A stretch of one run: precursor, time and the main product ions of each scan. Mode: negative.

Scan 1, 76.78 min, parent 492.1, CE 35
<pre>
peak 445.4 12
peak 454.2 38
peak 455.1 24
peak 456.3 100
peak 473.5 7
peak 474.2 7
</pre>

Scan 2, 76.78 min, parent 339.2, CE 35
<pre>
peak 183.1 24
peak 197.1 6
peak 295.3 10
peak 311.3 4
peak 321.3 100
peak 322.1 7
peak 323.3 11
</pre>

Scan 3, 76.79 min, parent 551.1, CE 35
<pre>
peak 201.8 23
peak 219.8 100
peak 220.9 8
peak 269.2 5
peak 399.4 7
peak 454.2 71
peak 455.2 64
peak 483.4 5
peak 503.4 4
peak 505.2 17
peak 514.1 24
peak 515.2 38
peak 523.2 4
peak 533.2 8
</pre>

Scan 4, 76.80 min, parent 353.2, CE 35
<pre>
peak 257.2 8
peak 259.3 13
peak 275.0 7
peak 289.2 5
peak 307.1 4
peak 309.2 14
peak 316.0 7
peak 317.0 11
peak 335.3 100
peak 336.3 7
peak 337.3 37
</pre>

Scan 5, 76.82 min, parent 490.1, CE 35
<pre>
peak 454.3 100
peak 455.3 4
</pre>

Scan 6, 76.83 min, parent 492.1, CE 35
<pre>
peak 445.4 12
peak 446.3 5
peak 454.2 48
peak 455.2 22
peak 456.3 100
peak 474.2 6
</pre>

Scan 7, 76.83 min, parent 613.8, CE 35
<pre>
peak 230.1 16
peak 333.9 13
peak 455.1 23
peak 467.0 18
peak 518.2 25
peak 567.5 23
peak 568.5 75
peak 569.3 23
peak 578.3 43
peak 582.5 22
peak 589.5 15
peak 590.4 38
peak 594.9 100
peak 596.2 42
</pre>

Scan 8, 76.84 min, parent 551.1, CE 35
<pre>
peak 201.9 15
peak 219.9 93
peak 220.9 13
peak 454.2 100
peak 455.2 72
peak 493.2 7
peak 504.8 22
peak 505.5 11
peak 506.5 7
peak 514.2 15
peak 515.3 22
peak 532.9 27
peak 533.6 6
peak 541.5 15
</pre>

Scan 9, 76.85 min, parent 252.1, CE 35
<pre>
peak 105.2 17
peak 183.0 22
peak 194.1 42
peak 195.2 22
peak 207.1 67
peak 208.1 91
peak 209.1 28
peak 216.9 34
peak 222.1 21
peak 223.2 22
peak 224.0 29
peak 233.4 26
peak 237.2 26
peak 252.2 100
</pre>

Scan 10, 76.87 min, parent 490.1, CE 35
<pre>
peak 454.3 100
</pre>

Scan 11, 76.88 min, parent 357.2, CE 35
<pre>
peak 313.3 7
peak 323.1 11
peak 339.3 100
peak 341.2 15
</pre>

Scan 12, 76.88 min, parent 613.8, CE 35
<pre>
peak 302.3 27
peak 324.3 24
peak 339.9 21
peak 393.7 23
peak 474.4 27
peak 505.9 30
peak 523.5 23
peak 530.4 33
peak 556.1 42
peak 567.4 100
peak 569.2 45
peak 570.1 74
peak 595.1 77
peak 596.1 67
</pre>

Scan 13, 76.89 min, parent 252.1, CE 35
<pre>
peak 149.2 19
peak 169.3 18
peak 183.0 16
peak 194.2 44
peak 207.2 56
peak 208.2 63
peak 209.2 100
peak 217.0 15
peak 222.2 20
peak 224.8 38
peak 233.9 48
peak 235.1 30
peak 237.0 31
peak 252.0 42
</pre>

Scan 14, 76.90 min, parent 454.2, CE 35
<pre>
peak 200.9 92
peak 219.1 7
peak 256.9 7
peak 386.4 7
peak 407.3 100
peak 408.4 63
peak 409.4 7
peak 410.3 23
peak 419.2 9
peak 427.4 12
peak 435.2 15
peak 436.2 15
peak 436.9 9
peak 439.2 33
</pre>

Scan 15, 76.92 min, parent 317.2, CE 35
<pre>
peak 299.2 100
</pre>

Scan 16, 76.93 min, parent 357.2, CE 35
<pre>
peak 313.2 8
peak 323.4 7
peak 339.2 100
peak 341.2 15
</pre>

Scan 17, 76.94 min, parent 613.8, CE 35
<pre>
peak 243.7 72
peak 468.3 31
peak 517.4 79
peak 525.9 28
peak 551.3 88
peak 557.2 42
peak 567.4 60
peak 568.4 64
peak 573.0 69
peak 577.0 95
peak 578.6 40
peak 595.4 66
peak 596.2 100
peak 596.8 43
</pre>

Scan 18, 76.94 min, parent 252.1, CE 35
<pre>
peak 152.9 7
peak 177.5 7
peak 194.2 8
peak 195.4 7
peak 207.3 12
peak 208.1 27
peak 209.1 71
peak 210.1 14
peak 215.0 23
peak 217.0 13
peak 223.1 10
peak 224.0 11
peak 234.0 10
peak 252.1 100
</pre>

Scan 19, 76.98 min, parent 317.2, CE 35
<pre>
peak 299.2 100
</pre>

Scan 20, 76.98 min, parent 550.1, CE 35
<pre>
peak 201.9 13
peak 219.8 73
peak 435.2 4
peak 454.2 100
peak 460.4 5
peak 491.8 4
peak 503.1 5
peak 504.3 8
peak 505.4 6
peak 513.5 10
peak 514.3 45
peak 531.4 8
peak 534.8 5
</pre>

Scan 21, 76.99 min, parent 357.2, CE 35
<pre>
peak 271.1 4
peak 297.3 4
peak 299.3 4
peak 323.4 6
peak 339.3 100
peak 341.2 13
</pre>

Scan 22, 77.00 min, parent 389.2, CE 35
<pre>
peak 205.0 9
peak 233.1 21
peak 247.2 15
peak 261.3 29
peak 275.2 25
peak 289.3 38
peak 301.3 11
peak 303.2 15
peak 327.4 9
peak 329.5 15
peak 361.0 9
peak 371.2 100
peak 372.4 24
peak 373.6 11
</pre>

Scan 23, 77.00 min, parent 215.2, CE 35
<pre>
peak 75.0 17
peak 92.8 33
peak 107.2 11
peak 153.1 39
peak 155.0 19
peak 157.4 12
peak 169.1 65
peak 171.2 80
peak 173.0 15
peak 186.8 22
peak 197.2 100
peak 199.0 18
peak 200.8 81
peak 214.8 16
</pre>

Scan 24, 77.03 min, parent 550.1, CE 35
<pre>
peak 166.8 6
peak 201.9 13
peak 219.8 59
peak 453.1 6
peak 454.2 100
peak 503.9 8
peak 514.1 28
peak 521.7 4
peak 531.6 6
</pre>

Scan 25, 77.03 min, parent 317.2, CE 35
<pre>
peak 299.3 100
</pre>

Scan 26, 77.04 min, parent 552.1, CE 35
<pre>
peak 202.9 8
peak 203.8 10
peak 219.8 20
peak 221.9 70
peak 454.3 16
peak 455.3 13
peak 456.2 100
peak 498.3 7
peak 505.6 6
peak 506.3 7
peak 513.8 24
peak 514.7 11
peak 516.2 36
peak 533.8 26
</pre>

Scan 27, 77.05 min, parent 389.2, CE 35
<pre>
peak 171.1 13
peak 219.1 13
peak 233.1 23
peak 247.1 22
peak 261.2 27
peak 275.2 41
peak 289.2 22
peak 301.2 14
peak 329.3 11
peak 343.1 11
peak 345.1 13
peak 353.5 8
peak 371.3 100
peak 373.2 13
</pre>

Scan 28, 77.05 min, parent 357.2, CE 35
<pre>
peak 313.2 4
peak 341.3 100
peak 343.1 9
</pre>

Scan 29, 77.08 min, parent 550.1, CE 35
<pre>
peak 201.8 12
peak 219.8 69
peak 381.6 5
peak 454.2 100
peak 503.8 10
peak 514.1 40
peak 518.2 4
peak 541.3 4
</pre>

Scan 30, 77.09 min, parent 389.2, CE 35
<pre>
peak 171.0 13
peak 191.0 20
peak 219.0 18
peak 233.1 26
peak 245.0 18
peak 247.3 14
peak 261.2 31
peak 275.2 23
peak 289.3 60
peak 293.0 14
peak 345.1 13
peak 353.3 31
peak 371.3 100
peak 373.4 19
</pre>

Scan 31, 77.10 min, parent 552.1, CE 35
<pre>
peak 201.9 5
peak 203.8 8
peak 219.9 15
peak 221.9 52
peak 343.9 4
peak 437.4 6
peak 454.2 12
peak 455.2 21
peak 456.3 100
peak 506.1 7
peak 513.7 6
peak 514.4 7
peak 516.1 28
peak 533.3 12
</pre>

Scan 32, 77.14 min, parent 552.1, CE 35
<pre>
peak 203.7 12
peak 219.9 31
peak 221.1 28
peak 221.8 78
peak 436.6 9
peak 454.2 22
peak 455.2 22
peak 456.3 100
peak 462.2 12
peak 505.9 12
peak 514.0 22
peak 514.9 12
peak 516.0 46
peak 533.4 22
</pre>

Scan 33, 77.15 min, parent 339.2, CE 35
<pre>
peak 183.0 12
peak 268.6 6
peak 295.2 14
peak 303.2 5
peak 321.2 100
peak 323.3 16
</pre>

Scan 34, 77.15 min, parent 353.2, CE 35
<pre>
peak 259.2 22
peak 309.4 8
peak 311.3 7
peak 317.1 4
peak 325.1 4
peak 335.3 100
peak 337.3 29
</pre>

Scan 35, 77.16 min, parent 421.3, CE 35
<pre>
peak 293.4 24
peak 325.1 46
peak 339.5 59
peak 341.3 40
peak 343.6 24
peak 357.4 100
peak 366.4 21
peak 375.0 88
peak 375.8 23
peak 377.0 43
peak 385.1 21
peak 386.2 21
peak 403.1 88
peak 403.7 53
</pre>

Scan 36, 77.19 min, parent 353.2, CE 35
<pre>
peak 257.3 6
peak 259.3 15
peak 277.3 5
peak 309.2 9
peak 317.4 4
peak 335.2 100
peak 337.2 31
</pre>

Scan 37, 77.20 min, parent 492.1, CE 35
<pre>
peak 454.2 30
peak 455.4 19
peak 456.3 100
peak 457.1 6
peak 474.0 5
peak 474.8 5
</pre>

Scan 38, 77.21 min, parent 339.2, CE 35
<pre>
peak 182.9 19
peak 184.0 5
peak 268.2 4
peak 271.3 6
peak 275.5 5
peak 295.2 13
peak 321.2 100
peak 322.2 4
peak 323.2 24
</pre>

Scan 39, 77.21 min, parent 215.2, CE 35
<pre>
peak 153.0 14
peak 169.0 14
peak 171.1 37
peak 173.1 6
peak 184.8 12
peak 187.0 33
peak 195.2 5
peak 197.1 100
peak 199.2 29
peak 200.8 6
</pre>

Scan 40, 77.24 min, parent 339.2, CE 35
<pre>
peak 183.0 13
peak 271.3 5
peak 275.2 4
peak 291.3 4
peak 295.1 5
peak 321.3 100
peak 323.4 16
</pre>

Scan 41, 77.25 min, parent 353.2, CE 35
<pre>
peak 259.3 11
peak 309.3 5
peak 317.1 6
peak 335.2 100
peak 336.3 4
peak 337.2 17
</pre>

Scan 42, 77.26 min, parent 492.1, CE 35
<pre>
peak 445.4 5
peak 448.4 4
peak 454.4 44
peak 455.5 9
peak 456.3 100
peak 474.1 6
</pre>

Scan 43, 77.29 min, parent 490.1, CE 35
<pre>
peak 444.3 7
peak 454.2 100
peak 471.4 7
</pre>

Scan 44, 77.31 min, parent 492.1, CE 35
<pre>
peak 445.4 7
peak 446.3 7
peak 454.3 46
peak 455.4 16
peak 456.4 100
peak 457.1 4
peak 473.8 7
</pre>

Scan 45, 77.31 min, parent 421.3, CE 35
<pre>
peak 274.1 10
peak 325.4 47
peak 337.1 12
peak 339.3 26
peak 341.4 19
peak 357.3 59
peak 358.6 14
peak 363.1 10
peak 375.0 42
peak 377.3 11
peak 383.7 10
peak 385.4 36
peak 403.5 100
peak 406.8 14
</pre>

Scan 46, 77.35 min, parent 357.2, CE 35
<pre>
peak 229.1 6
peak 285.3 5
peak 323.3 9
peak 339.3 100
peak 341.3 14
</pre>

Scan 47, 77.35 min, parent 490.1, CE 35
<pre>
peak 446.2 5
peak 452.4 5
peak 454.2 100
</pre>

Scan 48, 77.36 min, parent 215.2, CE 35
<pre>
peak 75.0 7
peak 126.9 12
peak 129.9 8
peak 147.1 27
peak 153.1 56
peak 158.7 11
peak 169.3 100
peak 170.5 7
peak 171.2 86
peak 178.9 11
peak 187.0 12
peak 197.1 81
peak 199.2 22
peak 200.8 7
</pre>

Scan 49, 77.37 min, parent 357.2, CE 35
<pre>
peak 341.3 100
peak 343.3 13
</pre>

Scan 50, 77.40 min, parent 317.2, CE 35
<pre>
peak 299.2 100
</pre>

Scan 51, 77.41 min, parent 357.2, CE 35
<pre>
peak 285.4 5
peak 313.4 7
peak 323.3 6
peak 339.3 100
peak 341.4 14
</pre>

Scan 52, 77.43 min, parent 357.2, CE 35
<pre>
peak 341.3 100
peak 343.1 9
</pre>

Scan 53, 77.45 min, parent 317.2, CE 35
<pre>
peak 299.2 100
</pre>

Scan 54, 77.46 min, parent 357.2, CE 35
<pre>
peak 271.1 5
peak 285.2 4
peak 323.3 12
peak 339.3 100
peak 341.3 18
</pre>

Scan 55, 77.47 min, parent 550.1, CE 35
<pre>
peak 201.8 16
peak 219.9 47
peak 444.2 6
peak 454.2 100
peak 460.4 4
peak 504.1 5
peak 514.2 36
peak 531.8 7
peak 532.6 4
peak 533.4 6
</pre>

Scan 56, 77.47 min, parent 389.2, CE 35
<pre>
peak 205.3 10
peak 233.2 18
peak 247.2 17
peak 261.2 31
peak 275.2 25
peak 289.3 36
peak 301.2 13
peak 303.3 28
peak 343.2 9
peak 345.2 10
peak 353.4 21
peak 370.6 9
peak 371.3 100
peak 372.3 17
</pre>

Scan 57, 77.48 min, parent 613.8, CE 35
<pre>
peak 185.0 41
peak 256.1 42
peak 257.1 30
peak 353.1 100
peak 453.3 41
peak 455.4 70
peak 567.1 55
peak 569.4 82
peak 576.5 71
peak 577.3 87
peak 578.3 39
peak 585.6 58
peak 595.3 99
peak 596.3 47
</pre>

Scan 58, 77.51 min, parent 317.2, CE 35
<pre>
peak 270.6 5
peak 299.2 100
</pre>

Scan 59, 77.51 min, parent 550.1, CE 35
<pre>
peak 201.8 9
peak 219.9 53
peak 454.2 100
peak 514.2 40
</pre>

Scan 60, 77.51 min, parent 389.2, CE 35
<pre>
peak 205.1 12
peak 219.0 11
peak 233.2 23
peak 247.2 13
peak 261.2 29
peak 275.2 18
peak 287.0 22
peak 289.3 31
peak 301.3 19
peak 303.2 17
peak 315.5 11
peak 353.1 12
peak 371.3 100
peak 372.4 15
</pre>

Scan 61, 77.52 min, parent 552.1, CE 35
<pre>
peak 203.9 15
peak 219.9 30
peak 221.9 82
peak 449.4 14
peak 455.8 58
peak 456.4 100
peak 476.4 10
peak 507.9 17
peak 514.2 32
peak 515.4 21
peak 516.3 41
peak 519.7 12
peak 533.9 11
peak 534.6 13
</pre>

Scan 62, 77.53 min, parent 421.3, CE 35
<pre>
peak 263.8 22
peak 325.3 84
peak 335.9 20
peak 337.5 19
peak 341.5 27
peak 357.2 43
peak 374.4 10
peak 375.5 18
peak 377.1 23
peak 383.3 20
peak 384.3 34
peak 385.3 10
peak 393.8 18
peak 403.3 100
</pre>

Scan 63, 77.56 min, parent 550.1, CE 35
<pre>
peak 201.7 21
peak 219.8 60
peak 259.2 5
peak 453.7 6
peak 454.3 100
peak 494.5 7
peak 504.1 4
peak 513.6 6
peak 514.2 64
peak 531.7 7
peak 535.2 6
</pre>

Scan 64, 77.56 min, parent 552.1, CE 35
<pre>
peak 204.0 16
peak 219.9 19
peak 220.9 9
peak 221.8 77
peak 454.1 13
peak 455.2 20
peak 456.3 100
peak 493.4 9
peak 513.3 8
peak 514.3 20
peak 515.6 23
peak 516.3 47
peak 533.5 11
peak 534.4 12
</pre>

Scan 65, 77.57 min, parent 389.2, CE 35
<pre>
peak 201.2 10
peak 205.1 14
peak 219.0 11
peak 233.0 15
peak 247.1 17
peak 261.2 41
peak 273.3 9
peak 275.1 14
peak 287.2 11
peak 289.3 23
peak 303.3 16
peak 343.3 8
peak 371.3 100
peak 373.4 9
</pre>

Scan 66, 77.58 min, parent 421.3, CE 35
<pre>
peak 286.0 18
peak 321.3 31
peak 325.2 52
peak 337.5 12
peak 339.4 54
peak 341.0 25
peak 341.7 13
peak 357.5 97
peak 359.7 14
peak 375.2 100
peak 377.2 16
peak 385.0 30
peak 386.2 52
peak 403.5 91
</pre>

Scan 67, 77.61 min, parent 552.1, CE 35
<pre>
peak 201.9 6
peak 203.9 20
peak 219.8 19
peak 221.9 71
peak 405.0 6
peak 455.3 11
peak 456.3 100
peak 489.4 11
peak 507.4 12
peak 514.2 10
peak 515.6 18
peak 516.2 13
peak 533.3 9
peak 534.4 20
</pre>

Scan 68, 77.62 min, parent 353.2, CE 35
<pre>
peak 259.3 7
peak 309.3 6
peak 311.0 5
peak 317.3 7
peak 335.4 100
peak 337.2 24
</pre>

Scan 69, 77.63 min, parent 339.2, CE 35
<pre>
peak 183.0 31
peak 184.0 5
peak 291.3 5
peak 295.2 8
peak 321.2 100
peak 323.3 23
</pre>

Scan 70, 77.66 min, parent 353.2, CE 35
<pre>
peak 259.3 12
peak 309.2 4
peak 335.2 100
peak 336.3 5
peak 337.3 26
</pre>

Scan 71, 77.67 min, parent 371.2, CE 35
<pre>
peak 327.2 4
peak 335.2 7
peak 353.3 100
</pre>

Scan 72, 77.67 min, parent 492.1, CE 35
<pre>
peak 255.4 9
peak 445.4 9
peak 446.4 18
peak 454.2 53
peak 455.2 16
peak 456.3 100
peak 463.8 4
peak 473.1 12
peak 474.3 6
</pre>

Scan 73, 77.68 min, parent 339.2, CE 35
<pre>
peak 183.0 17
peak 295.2 5
peak 321.3 100
peak 323.3 17
</pre>

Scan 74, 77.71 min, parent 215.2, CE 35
<pre>
peak 92.9 4
peak 114.7 8
peak 121.0 8
peak 141.0 5
peak 169.2 54
peak 171.2 37
peak 179.1 7
peak 185.2 4
peak 187.2 6
peak 195.2 11
peak 197.0 100
peak 198.6 10
peak 199.2 16
</pre>

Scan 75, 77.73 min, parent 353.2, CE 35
<pre>
peak 183.2 5
peak 243.7 5
peak 259.3 25
peak 307.3 5
peak 309.4 8
peak 316.1 5
peak 335.2 100
peak 337.3 17
</pre>

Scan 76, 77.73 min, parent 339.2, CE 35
<pre>
peak 183.0 14
peak 321.2 100
peak 323.3 9
</pre>

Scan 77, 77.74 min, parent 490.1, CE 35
<pre>
peak 453.7 13
peak 454.4 100
peak 472.1 5
</pre>

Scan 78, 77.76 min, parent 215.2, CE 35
<pre>
peak 70.9 6
peak 93.0 17
peak 119.1 7
peak 130.9 4
peak 153.1 6
peak 169.2 34
peak 170.2 5
peak 171.1 40
peak 186.9 14
peak 197.0 100
peak 199.1 28
</pre>

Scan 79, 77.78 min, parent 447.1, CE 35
<pre>
peak 209.1 13
peak 225.1 100
peak 401.0 5
peak 408.2 5
peak 411.2 7
</pre>

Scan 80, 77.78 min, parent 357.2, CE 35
<pre>
peak 341.2 100
peak 343.3 8
</pre>

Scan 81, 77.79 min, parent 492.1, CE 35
<pre>
peak 255.3 6
peak 345.1 5
peak 419.3 5
peak 445.4 11
peak 446.4 16
peak 447.7 7
peak 453.6 7
peak 454.3 19
peak 455.6 26
peak 456.3 100
peak 457.2 5
peak 474.2 12
</pre>

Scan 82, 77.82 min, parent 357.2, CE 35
<pre>
peak 323.4 8
peak 339.3 100
peak 341.2 25
</pre>

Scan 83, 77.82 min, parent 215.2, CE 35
<pre>
peak 131.1 5
peak 141.2 8
peak 142.8 5
peak 145.1 5
peak 153.0 23
peak 155.3 10
peak 169.1 48
peak 171.0 83
peak 173.1 6
peak 184.9 19
peak 187.0 5
peak 197.1 100
peak 199.2 17
peak 201.0 7
</pre>

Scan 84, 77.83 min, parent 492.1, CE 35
<pre>
peak 255.4 7
peak 445.7 12
peak 448.4 5
peak 454.2 42
peak 455.5 18
peak 456.3 100
peak 473.5 6
peak 475.1 5
</pre>

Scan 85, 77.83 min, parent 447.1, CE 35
<pre>
peak 209.1 10
peak 225.1 100
peak 357.8 4
peak 388.9 4
peak 403.1 5
peak 411.3 6
peak 429.1 8
</pre>

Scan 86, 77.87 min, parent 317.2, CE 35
<pre>
peak 299.2 100
</pre>

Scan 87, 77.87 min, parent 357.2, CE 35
<pre>
peak 257.1 7
peak 285.2 4
peak 313.1 7
peak 323.4 9
peak 339.3 100
peak 341.2 26
</pre>

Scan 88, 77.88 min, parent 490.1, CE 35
<pre>
peak 454.3 100
peak 472.1 6
</pre>

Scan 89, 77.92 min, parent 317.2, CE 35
<pre>
peak 299.3 100
</pre>

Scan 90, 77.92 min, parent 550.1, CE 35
<pre>
peak 201.8 12
peak 219.8 62
peak 345.1 4
peak 454.2 100
peak 505.1 4
peak 514.1 42
peak 517.8 4
peak 532.6 11
</pre>

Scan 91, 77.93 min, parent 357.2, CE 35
<pre>
peak 313.3 7
peak 339.4 100
peak 341.2 17
</pre>

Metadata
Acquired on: LTQ-FT (Thermo Fisher Scientific)
Run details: a blank or control run
Study: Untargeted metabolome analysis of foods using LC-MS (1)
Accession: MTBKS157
